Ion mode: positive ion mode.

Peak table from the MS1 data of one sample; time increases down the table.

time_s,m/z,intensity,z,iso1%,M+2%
895,690.684,2.0e1,-,-,-
895,313.905,1.9e1,-,-,-
895,101.970,1.3e1,-,-,-
895,472.500,1.3e1,-,-,-
896,621.615,2.4e1,-,-,-
896,522.503,6.3e1,1,47,-
896,145.956,4.4e1,-,-,-
896,644.604,2.4e1,-,-,-
896,466.269,2.1e1,-,-,-
897,494.469,5.3e1,-,-,-
897,608.600,3.8e1,-,-,-
897,565.545,2.3e1,-,-,-
897,564.551,5.2e1,-,-,-
897,578.567,5.2e1,-,-,-
897,560.509,4.4e1,-,-,-
897,622.627,3.9e1,-,-,-
897,495.486,2.2e1,-,-,-
897,647.625,2.1e1,-,-,-
897,270.091,2.0e1,-,-,-
897,635.614,2.0e1,-,-,-
897,688.673,1.7e1,-,-,-
897,486.500,1.7e1,-,-,-
897,156.990,1.5e1,-,-,-
897,101.965,1.3e1,-,-,-
897,103.960,1.2e1,-,-,-
897,587.512,1.2e1,-,-,-
898,243.885,6.9e1,1,22,52
898,506.250,4.4e1,1,37,-
898,245.877,3.0e1,-,-,-
898,616.572,2.8e1,-,-,-
898,514.540,1.4e1,-,-,-
898,534.496,6.5e1,-,-,-
898,607.595,2.4e1,-,-,-
899,574.526,3.8e1,-,-,-
899,614.544,3.3e1,-,-,-
899,539.183,3.2e1,-,-,-
899,600.561,2.6e1,-,-,-
899,623.609,2.0e1,-,-,-
899,467.436,1.3e1,-,-,-
899,554.563,4.5e1,-,-,-
